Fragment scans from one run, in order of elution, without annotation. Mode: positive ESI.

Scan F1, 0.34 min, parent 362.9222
```text
302.917=26
301.071=12
298.170=68
296.833=24
283.918=17
269.000=12
229.997=33
229.040=15
229.023=47
226.990=18
226.950=100
222.098=19
212.981=13
211.006=16
185.040=37
164.925=14
159.024=28
154.079=50
149.000=17
135.000=13
118.978=29
90.978=63
```

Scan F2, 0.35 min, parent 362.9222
```text
347.087=5
307.016=5
305.037=9
303.145=5
301.962=5
294.088=11
275.067=7
271.040=12
261.041=10
244.079=4
233.014=6
232.139=5
229.009=5
227.000=11
208.987=5
207.020=5
203.053=100
202.087=4
185.043=29
169.001=8
134.033=8
118.085=6
```

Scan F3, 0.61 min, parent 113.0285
```text
94.996=23
85.092=4
85.011=3
80.055=13
72.935=12
70.994=100
69.983=17
68.931=7
64.033=6
57.934=20
56.982=7
```

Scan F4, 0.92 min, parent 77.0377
```text
74.928=11
64.010=14
53.047=71
52.033=44
51.031=100
50.994=7
50.021=12
```

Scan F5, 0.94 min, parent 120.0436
```text
120.047=100
106.052=1
105.939=1
103.058=2
94.068=1
94.040=1
93.076=1
93.052=2
92.051=33
82.068=1
66.042=2
65.041=7
56.049=1
```

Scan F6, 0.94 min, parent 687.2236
```text
687.230=100
652.208=1
588.112=1
572.196=1
556.505=1
551.001=1
523.102=1
453.053=1
427.101=1
386.035=1
376.705=1
376.139=1
361.038=1
219.914=1
165.102=1
84.079=2
```

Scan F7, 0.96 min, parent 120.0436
```text
94.074=3
94.046=12
93.054=4
93.034=5
92.052=100
78.035=4
67.060=2
65.040=21
```

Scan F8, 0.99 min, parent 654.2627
```text
654.269=100
637.230=1
636.244=1
607.251=1
555.163=1
537.217=1
449.160=2
418.151=1
409.118=1
404.129=1
391.097=1
356.087=1
350.116=1
323.119=1
267.077=1
266.064=1
265.032=1
263.041=2
239.055=1
213.066=2
210.048=1
209.035=2
```

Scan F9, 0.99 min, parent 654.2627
```text
619.238=48
471.165=57
406.136=83
378.109=55
377.153=48
340.071=48
323.097=62
295.069=58
284.083=85
279.075=64
239.047=81
238.037=47
237.036=75
212.059=48
211.056=71
210.042=100
209.031=66
198.052=50
140.076=47
126.056=83
85.081=74
84.081=52
```

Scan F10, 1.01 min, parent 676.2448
```text
676.252=100
630.236=1
594.179=1
504.163=1
490.139=1
435.127=1
409.029=1
389.199=2
370.159=1
363.047=1
360.111=2
302.067=1
295.012=1
279.038=1
278.172=1
257.115=1
248.012=1
234.082=1
190.074=1
121.011=1
```

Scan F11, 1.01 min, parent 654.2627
```text
654.263=100
637.252=3
622.189=2
611.941=5
608.270=3
555.240=3
554.144=3
537.219=3
515.154=2
485.191=2
480.868=3
441.157=3
426.151=4
424.252=2
379.145=7
373.701=2
292.044=2
248.092=5
195.083=3
184.026=5
140.013=4
72.928=4
```

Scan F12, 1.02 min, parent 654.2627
```text
654.265=100
620.228=42
554.239=33
509.148=33
455.140=41
408.121=34
350.011=54
337.119=45
334.032=38
321.039=48
313.109=33
313.081=36
307.098=69
279.067=46
266.068=36
236.016=45
223.063=35
223.047=47
211.035=33
197.064=36
167.084=39
127.973=43
```

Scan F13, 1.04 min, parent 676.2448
```text
676.241=100
658.229=1
544.741=1
335.011=1
310.148=1
274.984=2
```

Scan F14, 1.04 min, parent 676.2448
```text
676.237=100
545.194=7
472.120=9
462.117=7
448.135=5
448.070=9
443.096=9
441.105=10
417.112=5
400.114=9
375.144=6
361.048=10
334.063=9
317.044=10
315.029=5
290.041=7
277.992=5
277.014=8
234.021=10
195.095=5
180.987=8
163.066=5
```

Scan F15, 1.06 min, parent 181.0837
```text
170.801=12
166.074=24
165.061=13
164.077=24
163.070=94
155.112=15
154.048=29
153.974=14
153.074=9
153.044=18
152.933=31
152.093=40
135.077=100
134.052=23
127.035=47
127.020=38
125.064=33
122.073=47
107.057=26
53.029=30
```

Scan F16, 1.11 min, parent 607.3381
```text
607.341=100
592.093=1
376.235=1
307.209=1
281.225=1
89.057=4
```

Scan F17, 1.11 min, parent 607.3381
```text
607.339=100
564.350=4
563.377=6
563.342=11
550.260=4
507.321=13
463.330=4
463.295=3
425.248=6
362.223=7
361.225=4
323.193=3
308.203=9
307.202=17
293.226=3
289.191=5
279.141=4
261.128=3
256.004=5
252.123=6
87.040=9
84.078=6
```

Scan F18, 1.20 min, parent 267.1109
```text
252.115=18
251.070=39
250.035=41
249.094=55
243.156=39
242.121=17
239.171=13
235.103=23
227.020=36
224.087=35
224.065=52
223.077=100
211.086=76
207.121=21
207.082=31
183.042=14
182.044=26
173.097=29
167.048=27
130.038=17
117.045=13
83.046=22
```

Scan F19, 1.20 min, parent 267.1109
```text
250.085=12
249.130=11
249.094=27
234.067=11
224.084=37
224.062=27
223.079=100
221.094=10
212.087=13
211.079=60
209.121=8
208.089=9
207.086=15
206.080=8
184.092=11
169.065=8
167.053=20
158.051=8
148.039=15
141.067=11
140.042=10
125.025=13
```

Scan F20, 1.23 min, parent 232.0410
```text
232.042=100
206.909=1
206.041=3
205.129=4
204.047=11
198.051=5
188.014=1
176.016=1
170.058=3
161.066=1
148.090=1
122.095=1
118.158=1
57.068=2
```

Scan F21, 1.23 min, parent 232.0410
```text
232.043=32
207.064=5
206.044=12
205.055=13
204.047=100
198.089=5
187.044=7
186.031=6
177.025=5
176.014=49
158.126=14
158.057=4
150.015=4
149.002=39
148.019=6
145.084=3
144.075=4
107.050=10
93.067=4
75.021=3
61.009=6
57.031=4
```

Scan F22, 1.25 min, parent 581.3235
```text
581.322=100
563.320=10
534.336=14
508.318=7
492.277=24
449.228=13
407.219=8
349.219=26
339.194=18
336.209=7
334.206=24
321.203=9
320.198=8
292.158=42
267.129=10
249.110=10
221.121=23
195.093=9
194.098=14
192.057=7
136.074=7
84.078=11
```

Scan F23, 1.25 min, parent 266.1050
```text
250.078=40
248.113=47
248.096=39
240.102=22
240.069=39
231.064=10
223.076=30
222.164=33
222.101=13
208.076=36
207.094=78
206.076=17
194.078=54
183.048=45
182.046=100
169.835=13
164.102=11
158.055=18
144.078=68
125.034=88
```

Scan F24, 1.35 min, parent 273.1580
```text
255.082=6
221.026=5
217.062=13
216.023=10
204.053=9
203.046=100
191.031=6
131.024=8
58.968=6
```

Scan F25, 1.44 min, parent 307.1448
```text
307.142=40
292.118=3
266.991=3
262.182=3
224.066=2
214.036=3
204.085=12
203.079=100
188.056=7
183.072=11
181.067=2
177.098=4
176.089=3
160.071=2
154.083=3
149.102=5
148.074=3
131.068=2
125.032=3
120.081=2
104.109=3
91.051=3
```

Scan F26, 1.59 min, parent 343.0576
```text
343.061=100
328.095=22
327.087=10
327.050=10
325.187=8
317.093=7
315.078=4
312.049=10
311.134=5
309.056=4
309.038=7
301.070=7
300.176=4
300.149=10
299.050=6
283.091=6
256.129=9
202.083=7
171.103=5
130.069=10
128.077=5
105.033=13
```

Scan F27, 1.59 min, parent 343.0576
```text
343.060=100
328.151=6
327.045=5
326.074=5
315.068=8
300.067=11
300.048=5
299.062=10
298.093=5
287.069=8
286.068=4
256.135=5
247.087=4
217.066=5
203.087=5
186.089=7
172.074=5
163.069=6
137.062=5
73.024=6
69.072=6
56.047=8
```

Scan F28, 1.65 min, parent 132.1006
```text
107.049=11
91.046=10
79.041=5
77.029=4
74.027=10
73.020=47
67.030=5
60.072=32
59.066=73
58.058=100
55.019=5
```

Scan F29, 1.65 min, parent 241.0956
```text
228.900=23
211.078=58
198.144=53
195.047=62
113.048=21
83.073=100
57.061=78
```

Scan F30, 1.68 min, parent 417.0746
```text
417.078=71
231.044=3
188.042=17
187.039=100
```

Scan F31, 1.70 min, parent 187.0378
```text
187.038=100
172.073=1
161.053=1
160.071=1
160.041=2
159.044=14
148.087=1
147.115=1
145.051=1
144.079=1
131.048=13
131.023=2
126.095=1
104.057=1
103.052=8
86.094=4
77.034=2
52.026=2
```

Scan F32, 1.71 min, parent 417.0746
```text
232.060=2
231.043=12
221.089=3
189.044=3
188.040=18
187.038=100
144.068=5
131.050=4
103.049=2
98.058=2
```

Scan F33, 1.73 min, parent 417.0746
```text
417.076=58
401.969=3
401.243=8
387.008=2
383.147=4
306.120=3
220.114=2
215.100=3
189.044=6
188.034=8
187.039=100
144.123=3
138.970=6
138.065=5
136.035=2
125.031=3
95.090=4
```

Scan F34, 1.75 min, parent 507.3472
```text
507.349=100
451.083=4
448.074=5
411.328=4
363.223=8
334.220=5
320.185=6
319.229=4
269.142=3
267.124=6
263.198=4
252.100=4
249.125=6
221.123=4
220.163=4
194.106=4
188.102=5
167.113=56
158.111=6
133.022=4
123.062=5
59.046=5
```

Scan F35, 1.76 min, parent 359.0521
```text
359.052=100
343.165=4
343.138=3
343.039=2
342.086=4
341.311=3
331.072=3
330.084=3
315.064=4
301.150=6
300.163=3
289.055=5
288.038=4
275.170=3
270.140=4
227.134=5
221.092=4
218.152=6
204.066=3
193.128=3
185.092=3
86.092=5
```

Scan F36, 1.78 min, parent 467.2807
```text
451.078=100
450.931=30
450.453=32
450.171=38
432.205=27
432.047=38
420.233=54
404.162=27
395.169=54
355.090=43
352.989=26
352.004=28
287.178=34
281.136=28
279.046=30
253.109=34
200.048=38
198.979=57
195.043=40
162.044=56
80.986=57
56.994=25
```

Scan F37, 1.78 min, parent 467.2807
```text
467.280=33
420.232=24
410.004=39
404.234=22
378.182=100
291.158=24
289.981=27
263.119=24
252.120=29
241.004=28
235.114=30
221.063=37
200.997=24
157.049=26
150.036=47
144.011=40
130.014=27
122.954=30
117.003=41
98.010=22
86.048=52
85.017=47
```

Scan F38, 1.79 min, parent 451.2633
```text
423.973=46
410.261=51
409.112=32
408.147=31
392.032=36
387.002=38
380.080=43
362.064=36
327.147=30
326.138=42
314.134=37
237.004=34
229.099=32
229.040=35
221.046=32
202.994=29
187.026=33
186.021=85
95.043=100
84.033=93
72.036=29
59.007=29
```

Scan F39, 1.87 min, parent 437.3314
```text
437.335=100
422.101=2
419.147=4
419.098=2
406.353=2
398.998=1
392.233=2
378.193=2
351.085=1
334.229=1
326.125=4
325.078=2
319.118=3
313.121=1
247.245=5
246.106=5
211.089=3
207.247=1
120.989=2
106.071=4
```

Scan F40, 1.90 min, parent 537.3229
```text
537.328=100
521.166=1
494.379=2
477.452=1
427.041=5
423.225=3
379.217=5
348.112=1
339.152=9
306.206=7
255.059=2
126.062=7
100.073=3
```

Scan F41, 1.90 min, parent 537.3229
```text
537.324=100
520.142=9
503.316=4
488.232=3
478.230=3
462.299=6
437.317=8
427.185=4
420.296=3
405.124=4
375.193=6
371.091=3
354.314=3
353.306=12
336.128=4
306.132=4
301.138=4
298.024=3
294.059=4
264.056=5
240.056=5
164.038=4
```

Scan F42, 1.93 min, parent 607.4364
```text
607.441=100
591.119=1
465.354=1
384.328=1
363.290=1
337.143=2
329.052=2
302.965=1
281.129=2
227.138=6
```

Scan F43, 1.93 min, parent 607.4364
```text
607.439=100
604.544=1
589.405=2
562.410=3
523.299=2
488.065=5
464.314=2
463.304=3
378.314=2
320.255=3
267.129=12
265.106=5
250.183=2
249.114=4
225.015=3
222.125=3
209.083=3
168.117=9
167.118=21
150.088=4
123.071=2
72.078=1
```

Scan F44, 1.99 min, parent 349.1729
```text
349.177=100
333.098=5
331.270=3
312.219=5
303.230=3
238.254=2
237.149=19
226.150=24
225.148=38
207.067=4
195.102=3
183.133=6
175.132=4
167.048=9
113.035=3
```

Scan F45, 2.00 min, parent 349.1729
```text
349.173=5
333.092=5
333.042=3
331.151=3
325.042=6
323.127=2
247.083=11
237.147=14
227.157=5
226.148=15
225.147=100
220.001=2
213.971=3
181.090=5
164.077=5
162.074=5
151.081=4
128.104=5
125.039=2
123.116=5
99.043=5
```

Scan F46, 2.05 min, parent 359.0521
```text
333.036=5
332.314=5
332.006=18
331.008=100
313.996=14
313.001=44
303.008=12
284.994=17
275.020=30
259.029=4
250.201=6
222.942=7
203.032=12
201.013=5
198.033=7
186.984=12
184.968=13
170.985=5
142.993=5
79.979=4
73.001=13
56.995=5
```

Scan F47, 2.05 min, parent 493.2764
```text
479.213=13
477.333=20
476.327=41
461.333=35
461.003=16
453.196=24
433.999=12
433.233=33
423.252=16
422.221=33
403.198=40
395.283=67
394.138=28
382.082=100
374.031=22
346.174=16
321.125=21
305.058=18
150.973=15
141.010=78
73.006=20
```

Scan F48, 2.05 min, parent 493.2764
```text
478.028=6
449.017=7
436.078=10
433.486=4
433.199=9
396.278=47
396.191=4
395.274=100
393.253=14
364.995=5
337.071=9
334.096=9
311.057=10
309.070=4
281.103=18
267.044=6
203.009=21
192.941=6
160.038=17
115.038=6
114.043=9
99.029=24
```

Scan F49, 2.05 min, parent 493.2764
```text
479.174=20
469.028=24
441.018=100
413.022=40
396.271=72
395.272=97
364.273=22
362.259=31
336.035=41
332.036=23
323.126=92
200.981=86
156.041=33
139.057=30
138.000=30
137.007=35
117.027=30
115.046=59
114.040=44
106.016=21
102.042=29
58.022=36
```

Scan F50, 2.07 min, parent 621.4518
```text
621.460=100
619.636=1
619.121=1
618.458=2
606.472=2
605.456=1
587.112=2
581.543=1
565.558=1
539.119=1
432.263=1
347.096=1
221.125=2
```

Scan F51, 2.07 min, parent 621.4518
```text
621.459=100
619.198=1
618.105=1
495.074=2
334.819=1
298.142=1
221.124=2
167.117=3
90.065=1
52.050=1
```

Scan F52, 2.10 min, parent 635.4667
```text
635.473=100
592.480=1
591.467=1
492.343=1
491.339=2
391.330=1
377.320=1
328.087=1
268.135=1
267.128=8
264.135=1
249.131=1
249.114=1
221.121=2
183.104=1
168.117=1
167.114=9
150.091=1
137.076=1
136.069=2
123.064=2
122.020=1
```

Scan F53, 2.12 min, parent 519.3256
```text
463.248=21
429.213=35
411.215=26
328.007=15
327.004=65
298.085=6
279.056=45
223.086=15
203.002=16
201.989=8
200.979=36
185.987=30
184.981=100
137.974=26
125.080=16
112.973=16
```

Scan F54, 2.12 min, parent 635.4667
```text
633.600=61
620.309=84
573.054=100
526.094=74
369.331=99
91.014=51
```

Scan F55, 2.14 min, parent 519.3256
```text
503.141=29
478.073=23
422.292=58
315.105=24
154.033=100
89.011=22
59.017=84
```

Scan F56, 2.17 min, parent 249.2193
```text
232.152=12
231.154=21
213.959=9
175.091=8
167.080=8
163.098=47
153.071=8
149.079=62
137.080=29
136.072=16
135.066=22
123.068=16
121.051=36
119.042=11
109.050=10
107.032=24
99.032=14
95.038=58
93.024=21
85.018=100
81.024=10
67.009=9
```

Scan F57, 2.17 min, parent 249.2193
```text
231.151=31
193.101=17
189.965=16
189.108=29
163.096=19
149.078=41
147.062=30
135.064=35
123.066=20
122.056=21
121.050=50
109.050=100
107.036=17
106.022=18
95.036=37
93.024=54
85.016=39
83.040=17
81.024=48
69.026=60
67.014=44
54.978=16
```

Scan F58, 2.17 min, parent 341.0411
```text
325.281=30
315.025=15
313.989=19
312.997=50
308.250=24
306.021=35
286.007=16
285.084=40
285.001=100
258.003=38
257.003=78
229.006=21
187.021=23
173.914=16
154.033=23
141.013=15
133.016=19
126.041=14
104.057=22
102.043=33
97.052=60
69.027=44
```

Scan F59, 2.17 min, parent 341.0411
```text
286.007=8
284.999=39
269.004=6
259.871=8
259.019=12
258.009=28
257.005=100
231.033=9
230.014=35
229.009=93
225.121=5
204.029=7
201.014=49
200.006=22
172.902=11
151.998=8
133.978=5
87.030=13
81.006=9
73.001=9
68.989=8
57.025=7
```

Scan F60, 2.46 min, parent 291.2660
```text
207.054=21
177.114=28
173.075=28
167.085=17
163.092=69
161.078=18
149.079=25
137.075=37
136.072=34
135.067=71
121.051=40
109.051=22
108.043=17
107.036=48
95.039=100
93.023=18
85.017=34
81.024=36
79.006=24
69.026=39
67.009=22
57.028=24
```

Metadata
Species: Antarctic bacteria
Acquired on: Agilent QTOF
Sample: treatment: sodium nitroprusside (SNP)
Project: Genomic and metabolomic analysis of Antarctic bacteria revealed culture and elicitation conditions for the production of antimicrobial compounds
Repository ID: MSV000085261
